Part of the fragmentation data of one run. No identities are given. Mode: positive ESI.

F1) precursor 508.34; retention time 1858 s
- very strong, over 60%: 184.073
- strong, 25 to 60%: 227.200
- medium, 5 to 25%: 228.232,255.232,508.334
- weak, up to 5%: 125.000,133.086,195.003,313.273,492.346

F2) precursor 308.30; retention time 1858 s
- very strong, over 60%: 149.023
- medium, 5 to 25%: 71.086,150.027,177.055
- weak, up to 5%: 178.058

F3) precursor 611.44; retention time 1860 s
- very strong, over 60%: 227.201
- medium, 5 to 25%: 149.023,157.086,177.055,228.204,285.010,299.062,309.203,355.070
- weak, up to 5%: 175.097

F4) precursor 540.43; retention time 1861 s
- very strong, over 60%: 227.200
- medium, 5 to 25%: 228.204,340.321,341.324
- weak, up to 5%: 123.117,283.263

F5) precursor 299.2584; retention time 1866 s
- very strong, over 60%: 69.071,81.071,83.086,95.086,109.102
- strong, 25 to 60%: 57.071,67.055,97.102,123.117,133.101

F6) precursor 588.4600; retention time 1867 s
- very strong, over 60%: 309.203
- strong, 25 to 60%: 149.023,157.086
- medium, 5 to 25%: 175.097,177.055,227.201,310.206
- weak, up to 5%: 129.055,150.027,228.204

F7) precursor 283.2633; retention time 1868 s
- very strong, over 60%: 69.071,81.070,83.086,95.086,109.102
- strong, 25 to 60%: 55.055,57.071,67.055,96.089,97.102

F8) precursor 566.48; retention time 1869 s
- very strong, over 60%: 227.201
- strong, 25 to 60%: 157.086
- medium, 5 to 25%: 175.097,228.204
- weak, up to 5%: 129.055,129.091,133.086,158.089,425.828

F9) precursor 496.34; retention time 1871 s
- very strong, over 60%: 227.200
- medium, 5 to 25%: 104.107,184.073,228.204
- weak, up to 5%: 103.076,117.091

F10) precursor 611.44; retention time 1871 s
- very strong, over 60%: 227.201
- strong, 25 to 60%: 149.023,157.086
- medium, 5 to 25%: 175.097,177.055,228.204,285.010,299.062,309.203,355.070

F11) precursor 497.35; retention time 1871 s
- very strong, over 60%: 227.201
- medium, 5 to 25%: 104.107,184.073,228.204
- weak, up to 5%: 103.076,117.091

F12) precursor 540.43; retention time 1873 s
- very strong, over 60%: 227.200
- strong, 25 to 60%: 340.321
- medium, 5 to 25%: 123.117,228.204,283.263,341.324
- weak, up to 5%: 540.426

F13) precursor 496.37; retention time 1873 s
- very strong, over 60%: 227.200
- strong, 25 to 60%: 184.073
- medium, 5 to 25%: 104.107,228.204
- weak, up to 5%: 103.076,117.091

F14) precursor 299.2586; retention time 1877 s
- very strong, over 60%: 69.071,81.071,83.086,95.086,109.102
- strong, 25 to 60%: 57.071,67.055,97.102,123.117,133.101

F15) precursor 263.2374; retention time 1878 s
- very strong, over 60%: 81.071,95.086,109.102
- strong, 25 to 60%: 57.071,67.055,123.117,141.959,263.237
- medium, 5 to 25%: 107.086,121.102

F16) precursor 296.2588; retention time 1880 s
- very strong, over 60%: 81.071,95.086,109.102
- strong, 25 to 60%: 67.055,69.071,83.086,97.102,121.102,123.117,135.117

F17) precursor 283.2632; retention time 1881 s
- very strong, over 60%: 69.071,81.071,83.086,95.086,109.102
- strong, 25 to 60%: 55.055,57.071,67.055,96.089,97.102

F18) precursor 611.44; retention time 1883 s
- very strong, over 60%: 227.200
- strong, 25 to 60%: 149.023,157.086
- medium, 5 to 25%: 175.097,177.055,228.204,285.009,299.061,309.203,355.069

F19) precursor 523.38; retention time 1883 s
- very strong, over 60%: 227.201
- medium, 5 to 25%: 184.073,228.204,425.827
- weak, up to 5%: 133.086,255.232,299.061,301.059,407.817,481.816

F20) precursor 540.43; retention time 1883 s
- very strong, over 60%: 227.200
- strong, 25 to 60%: 340.321
- medium, 5 to 25%: 123.117,184.074,228.204,283.263,341.324
- weak, up to 5%: 284.266,366.336,540.427

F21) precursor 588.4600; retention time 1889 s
- very strong, over 60%: 309.203
- strong, 25 to 60%: 149.023,157.086
- medium, 5 to 25%: 175.096,177.055,310.207
- weak, up to 5%: 129.055,129.091,150.027,302.245

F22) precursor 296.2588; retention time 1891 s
- very strong, over 60%: 81.071,95.086,109.102
- strong, 25 to 60%: 67.055,69.071,83.086,97.102,107.086,121.102,123.117

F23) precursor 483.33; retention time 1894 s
- very strong, over 60%: 104.107,184.073
- medium, 5 to 25%: 185.077,227.201,313.273,464.314
- weak, up to 5%: 105.111,125.000,133.086,299.258

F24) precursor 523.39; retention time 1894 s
- very strong, over 60%: 227.200
- medium, 5 to 25%: 117.091,175.133,184.073,228.204,301.059,425.828
- weak, up to 5%: 115.076,255.231,407.817

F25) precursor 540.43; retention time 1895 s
- very strong, over 60%: 227.200
- strong, 25 to 60%: 340.321
- medium, 5 to 25%: 123.117,228.204,283.263,341.324
- weak, up to 5%: 133.086,184.074,256.264,540.426

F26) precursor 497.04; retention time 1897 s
- very strong, over 60%: 184.073
- strong, 25 to 60%: 104.107,227.201
- medium, 5 to 25%: 185.077,228.204
- weak, up to 5%: 115.076,117.091,125.000,313.273,478.330

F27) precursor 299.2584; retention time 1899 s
- very strong, over 60%: 69.071,81.071,83.086,95.086,109.102
- strong, 25 to 60%: 57.071,67.055,97.102,123.117,133.101

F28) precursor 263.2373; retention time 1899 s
- very strong, over 60%: 81.071,95.086,109.102
- strong, 25 to 60%: 67.055,123.117,263.237
- medium, 5 to 25%: 57.071,69.071,121.101,141.959

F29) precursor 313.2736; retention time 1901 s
- very strong, over 60%: 57.071,81.071,91.055,95.086,109.102
- strong, 25 to 60%: 67.055,69.071,71.086,83.086,121.101

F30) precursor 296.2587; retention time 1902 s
- very strong, over 60%: 81.071,95.086,109.102
- strong, 25 to 60%: 67.055,69.071,83.086,97.102,121.101,123.117
- medium, 5 to 25%: 135.117

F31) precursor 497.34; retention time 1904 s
- very strong, over 60%: 184.073
- strong, 25 to 60%: 227.200
- medium, 5 to 25%: 104.107,185.077
- weak, up to 5%: 115.076,117.091,125.000,228.204,313.273,478.330

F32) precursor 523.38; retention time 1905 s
- very strong, over 60%: 227.201
- medium, 5 to 25%: 117.091,184.073,228.204,301.059,407.817,425.827
- weak, up to 5%: 115.076,299.061,481.817

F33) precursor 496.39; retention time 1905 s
- very strong, over 60%: 184.073
- strong, 25 to 60%: 227.200
- medium, 5 to 25%: 104.107,185.077
- weak, up to 5%: 117.091,125.000,228.204,478.329

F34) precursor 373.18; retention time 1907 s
- very strong, over 60%: 173.133
- strong, 25 to 60%: 285.009
- medium, 5 to 25%: 89.060,91.058,185.133,195.084,255.210,286.010,287.007,373.183

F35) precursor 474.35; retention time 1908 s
- very strong, over 60%: 236.149
- strong, 25 to 60%: 456.368
- medium, 5 to 25%: 117.091,133.086,135.081,144.102,173.132,237.152,295.173,457.372

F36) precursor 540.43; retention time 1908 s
- very strong, over 60%: 227.200
- strong, 25 to 60%: 340.321
- medium, 5 to 25%: 123.117,228.204,283.263,341.324
- weak, up to 5%: 117.091,133.086,184.073,256.264

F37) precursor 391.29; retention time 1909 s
- very strong, over 60%: 173.133,227.200
- strong, 25 to 60%: 149.023
- medium, 5 to 25%: 89.060,150.027,174.136,228.204,255.210
- weak, up to 5%: 167.034,195.084

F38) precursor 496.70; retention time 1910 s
- very strong, over 60%: 184.073
- strong, 25 to 60%: 104.107,227.201
- medium, 5 to 25%: 185.077,228.204
- weak, up to 5%: 115.076,117.091,125.000,313.274,478.330

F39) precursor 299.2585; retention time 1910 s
- very strong, over 60%: 69.071,81.071,83.086,95.086,109.102
- strong, 25 to 60%: 57.071,67.055,71.086,97.102,123.117

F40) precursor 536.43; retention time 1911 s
- very strong, over 60%: 228.232,309.203
- strong, 25 to 60%: 255.232,299.061
- medium, 5 to 25%: 149.023,167.055,229.235,256.263,300.062,310.206

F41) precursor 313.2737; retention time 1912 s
- very strong, over 60%: 57.071,81.071,91.055,95.086,109.102
- strong, 25 to 60%: 69.071,71.086,83.086,121.102,123.117

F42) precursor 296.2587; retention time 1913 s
- very strong, over 60%: 81.071,95.086,109.102
- strong, 25 to 60%: 67.055,69.071,83.086,97.102,121.101,123.117,135.117

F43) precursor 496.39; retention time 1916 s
- very strong, over 60%: 184.073
- strong, 25 to 60%: 104.107,227.200
- medium, 5 to 25%: 185.077
- weak, up to 5%: 117.091,125.000,228.204,313.273,478.328

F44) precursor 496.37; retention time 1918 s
- very strong, over 60%: 184.073
- strong, 25 to 60%: 104.107
- medium, 5 to 25%: 185.077,227.200
- weak, up to 5%: 117.091,125.000,133.086,228.204,313.273,478.329

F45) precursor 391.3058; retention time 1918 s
- very strong, over 60%: 227.201
- medium, 5 to 25%: 149.023,173.133,228.204
- weak, up to 5%: 57.071,59.050,71.086,89.060,95.086

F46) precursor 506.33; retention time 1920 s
- very strong, over 60%: 184.073,228.232
- medium, 5 to 25%: 125.000,133.086,135.081,195.003,229.235,265.180,445.232
- weak, up to 5%: 313.273

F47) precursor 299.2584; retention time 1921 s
- very strong, over 60%: 69.071,81.071,83.086,95.086,109.102
- strong, 25 to 60%: 57.071,67.055,97.102,121.101,123.117

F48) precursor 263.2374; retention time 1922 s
- very strong, over 60%: 81.071,95.086,109.102
- strong, 25 to 60%: 57.071,67.055,123.117,141.959,263.237
- medium, 5 to 25%: 71.086,121.101

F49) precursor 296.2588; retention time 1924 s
- very strong, over 60%: 81.071,95.086,109.102
- strong, 25 to 60%: 67.055,69.071,83.086,97.102,107.086,121.101,123.117

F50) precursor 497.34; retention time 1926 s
- very strong, over 60%: 184.073
- strong, 25 to 60%: 104.107
- medium, 5 to 25%: 185.077,227.200
- weak, up to 5%: 117.091,125.000,228.204,313.273,478.329

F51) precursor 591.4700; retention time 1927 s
- very strong, over 60%: 157.086
- medium, 5 to 25%: 129.055,129.091,158.089,175.096,285.009,309.203
- weak, up to 5%: 287.221,310.207,355.070

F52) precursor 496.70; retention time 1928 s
- very strong, over 60%: 184.073
- strong, 25 to 60%: 104.107
- medium, 5 to 25%: 185.077,227.201
- weak, up to 5%: 125.000,228.204,313.273,478.329

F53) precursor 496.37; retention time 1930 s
- very strong, over 60%: 184.073
- strong, 25 to 60%: 104.107
- medium, 5 to 25%: 185.077,227.200
- weak, up to 5%: 105.111,125.000,228.203,313.274,478.329

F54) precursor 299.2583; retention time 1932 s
- very strong, over 60%: 69.071,81.071,83.086,95.086,109.102
- strong, 25 to 60%: 57.071,67.055,71.086,97.102,123.117

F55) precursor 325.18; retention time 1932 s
- very strong, over 60%: 98.985
- medium, 5 to 25%: 149.023,174.992
- weak, up to 5%: 71.086,89.060,177.055

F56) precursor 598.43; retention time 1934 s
- very strong, over 60%: 309.203,310.207
- medium, 5 to 25%: 255.231,311.209
- weak, up to 5%: 197.079,312.212

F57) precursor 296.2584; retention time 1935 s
- very strong, over 60%: 81.071,95.086,109.102
- strong, 25 to 60%: 67.055,69.071,83.086,97.102,121.101,123.117,135.117

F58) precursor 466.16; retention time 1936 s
- very strong, over 60%: 105.034,133.086,249.992,253.015,255.232,266.958
- strong, 25 to 60%: 165.971,246.032,247.026,268.003

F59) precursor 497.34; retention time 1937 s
- very strong, over 60%: 184.073
- strong, 25 to 60%: 104.107
- medium, 5 to 25%: 185.077,227.200,478.328
- weak, up to 5%: 105.111,125.000,228.204,313.273,479.330

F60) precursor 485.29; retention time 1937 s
- very strong, over 60%: 313.273
- medium, 5 to 25%: 133.086,155.010,184.073,236.149,247.026,288.065,309.203,314.277,468.368

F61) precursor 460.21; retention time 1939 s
- very strong, over 60%: 236.149
- strong, 25 to 60%: 442.353
- medium, 5 to 25%: 144.102,237.153,247.026,288.029,289.037,309.203,359.027,443.356

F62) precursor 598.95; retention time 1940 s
- very strong, over 60%: 309.203,310.207
- strong, 25 to 60%: 311.209
- medium, 5 to 25%: 255.232
- weak, up to 5%: 312.212

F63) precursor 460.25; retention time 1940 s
- very strong, over 60%: 236.149
- strong, 25 to 60%: 442.352
- medium, 5 to 25%: 144.102,237.152,247.026,288.029,289.036,309.203,359.028,443.356

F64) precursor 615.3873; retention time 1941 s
- very strong, over 60%: 309.204
- strong, 25 to 60%: 329.172
- medium, 5 to 25%: 217.047,310.207,330.175
- weak, up to 5%: 59.050,157.086,197.078

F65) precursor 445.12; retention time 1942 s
- very strong, over 60%: 247.026
- strong, 25 to 60%: 274.013,275.021
- medium, 5 to 25%: 158.003,202.029,248.029,265.037,288.065,292.024,359.028

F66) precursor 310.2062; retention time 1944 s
- very strong, over 60%: 149.023,150.027
- medium, 5 to 25%: 57.071,71.086,151.028,177.055,178.058
- weak, up to 5%: 72.090

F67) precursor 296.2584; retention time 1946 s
- very strong, over 60%: 81.071,95.086,109.102
- strong, 25 to 60%: 67.055,69.071,83.086,97.102,121.101,123.117
- medium, 5 to 25%: 135.117

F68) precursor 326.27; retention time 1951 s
- very strong, over 60%: 98.985
- strong, 25 to 60%: 149.023
- medium, 5 to 25%: 174.992,177.055
- weak, up to 5%: 71.086,89.060,121.065,150.027,183.102

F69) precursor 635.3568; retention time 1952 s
- very strong, over 60%: 329.172
- strong, 25 to 60%: 217.047
- medium, 5 to 25%: 57.071,59.050,89.060,149.023,218.050,330.176,337.023,393.088

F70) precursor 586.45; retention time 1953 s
- very strong, over 60%: 149.023
- strong, 25 to 60%: 177.055,309.203
- medium, 5 to 25%: 150.027,227.201
- weak, up to 5%: 157.086,178.058,195.066,228.204,329.172

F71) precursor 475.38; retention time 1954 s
- very strong, over 60%: 236.149
- strong, 25 to 60%: 456.368
- medium, 5 to 25%: 117.091,133.086,135.081,144.102,237.153,457.372,475.383
- weak, up to 5%: 295.172

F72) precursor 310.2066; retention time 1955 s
- very strong, over 60%: 149.023,150.027
- medium, 5 to 25%: 57.071,71.086,151.028,177.055,178.058
- weak, up to 5%: 58.074,72.090

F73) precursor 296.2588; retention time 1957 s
- very strong, over 60%: 81.071,95.086,109.102
- strong, 25 to 60%: 67.055,69.071,83.086,107.086,121.102,123.117,135.117

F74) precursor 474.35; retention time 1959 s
- very strong, over 60%: 236.149
- strong, 25 to 60%: 456.368
- medium, 5 to 25%: 133.086,135.081,144.102,237.153,277.162,295.172,457.371
- weak, up to 5%: 117.091

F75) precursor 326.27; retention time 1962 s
- very strong, over 60%: 98.985
- medium, 5 to 25%: 149.023,174.992
- weak, up to 5%: 71.086,89.060,121.065,177.055,183.102

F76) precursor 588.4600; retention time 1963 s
- very strong, over 60%: 149.023,157.086,309.203
- medium, 5 to 25%: 129.055,150.027,175.097,175.132,177.055,310.207,327.289

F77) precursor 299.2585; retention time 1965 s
- very strong, over 60%: 69.071,81.070,83.086,95.086,109.102
- strong, 25 to 60%: 57.071,67.055,71.086,97.102,123.117

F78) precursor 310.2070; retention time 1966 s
- very strong, over 60%: 149.023,150.027
- medium, 5 to 25%: 57.071,71.086,151.028,177.055,178.058
- weak, up to 5%: 72.090,81.071,95.086

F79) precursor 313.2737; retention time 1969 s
- very strong, over 60%: 57.071,69.071,81.071,91.055,95.086,109.102
- strong, 25 to 60%: 67.055,71.086,83.086,121.102

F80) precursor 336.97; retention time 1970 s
- very strong, over 60%: 149.023
- medium, 5 to 25%: 89.060,150.027,236.878,254.888
- weak, up to 5%: 71.086,95.086,151.097,169.976,295.927

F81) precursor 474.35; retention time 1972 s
- very strong, over 60%: 236.149
- strong, 25 to 60%: 456.368
- medium, 5 to 25%: 133.086,135.081,144.102,237.153,277.162,295.172,457.372
- weak, up to 5%: 117.091

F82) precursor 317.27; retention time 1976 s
- very strong, over 60%: 71.086,81.071,83.086,95.086
- strong, 25 to 60%: 69.071,85.102,97.102,109.102,111.117,123.117

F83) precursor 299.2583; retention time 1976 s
- very strong, over 60%: 69.071,81.071,83.086,95.086,109.102
- strong, 25 to 60%: 57.071,67.055,71.086,97.102,121.101

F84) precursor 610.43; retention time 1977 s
- very strong, over 60%: 157.086,227.200
- strong, 25 to 60%: 149.023,177.055,285.009,329.172,355.069
- medium, 5 to 25%: 175.096,239.095,299.061

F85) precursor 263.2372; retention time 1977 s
- very strong, over 60%: 81.071,95.086,109.102
- strong, 25 to 60%: 57.071,67.055,123.117,141.959,159.969,263.237
- medium, 5 to 25%: 71.086

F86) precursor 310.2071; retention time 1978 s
- very strong, over 60%: 149.023,150.027
- medium, 5 to 25%: 57.071,71.086,151.028,178.058
- weak, up to 5%: 69.071,81.071,95.086,177.055

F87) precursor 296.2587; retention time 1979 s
- very strong, over 60%: 81.071,95.086,109.102
- strong, 25 to 60%: 67.055,69.071,83.086,121.101,123.117,135.117
- medium, 5 to 25%: 93.070

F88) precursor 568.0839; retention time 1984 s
- very strong, over 60%: 157.086,175.133,227.200
- strong, 25 to 60%: 157.122,184.073
- medium, 5 to 25%: 133.086,228.204,233.174,255.231,356.180

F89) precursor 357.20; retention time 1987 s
- very strong, over 60%: 195.084,343.172
- medium, 5 to 25%: 139.021,153.037,161.096,193.068,194.076,196.087,344.176
- weak, up to 5%: 179.053

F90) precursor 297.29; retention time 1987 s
- very strong, over 60%: 81.071,95.086,109.102
- strong, 25 to 60%: 67.055,69.071,83.086,97.102,121.101,123.117,279.231

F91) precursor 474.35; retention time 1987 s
- very strong, over 60%: 236.149
- strong, 25 to 60%: 456.368
- medium, 5 to 25%: 117.091,133.086,135.081,144.102,237.152,277.162,295.172,457.371

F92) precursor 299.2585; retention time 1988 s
- very strong, over 60%: 69.071,81.071,83.086,95.086,109.102
- strong, 25 to 60%: 57.071,67.055,71.086,97.102,123.117

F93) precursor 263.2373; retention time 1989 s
- very strong, over 60%: 81.071,95.086,109.102
- strong, 25 to 60%: 57.071,67.055,71.086,123.117,141.959,159.969,263.237

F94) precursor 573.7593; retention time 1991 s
- very strong, over 60%: 175.133
- strong, 25 to 60%: 157.122,233.175
- medium, 5 to 25%: 133.086,176.136,309.199,389.250,447.292,505.334,563.376

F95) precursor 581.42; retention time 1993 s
- very strong, over 60%: 255.232
- medium, 5 to 25%: 157.086,171.138,175.133,256.235,302.245,389.251,447.293,505.335
- weak, up to 5%: 157.122

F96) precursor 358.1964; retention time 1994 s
- very strong, over 60%: 343.172,358.196
- strong, 25 to 60%: 195.084
- medium, 5 to 25%: 139.021,153.037,162.104,179.053,196.087,344.176,345.172

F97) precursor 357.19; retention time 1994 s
- very strong, over 60%: 195.084,343.172
- medium, 5 to 25%: 139.021,153.037,161.096,193.068,194.076,196.087,344.175
- weak, up to 5%: 191.143

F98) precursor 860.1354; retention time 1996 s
- very strong, over 60%: 175.133
- strong, 25 to 60%: 157.122,233.175
- medium, 5 to 25%: 133.086,159.138,176.136,195.084,505.335,563.379,679.458

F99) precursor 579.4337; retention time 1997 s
- very strong, over 60%: 255.232
- strong, 25 to 60%: 171.138
- medium, 5 to 25%: 133.086,157.122,175.133,233.175,302.245,447.293,505.334,563.377

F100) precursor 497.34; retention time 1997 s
- very strong, over 60%: 104.107,184.073
- medium, 5 to 25%: 105.111,125.000,185.077,227.200
- weak, up to 5%: 117.091,313.273,369.279,478.327

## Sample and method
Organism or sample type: Entotheonella (enriched from Theonella swinhoei)
Instrument: Q Exactive
Study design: Extracts of the marine sponge Theonella swinhoei (yellow chemotype) were compared with extracts of Entotheonella-enriched cell fractions obtained by differential centrifugation. The aim was to show which sponge natural products are associated with the Entotheonella symbiont.
Dataset: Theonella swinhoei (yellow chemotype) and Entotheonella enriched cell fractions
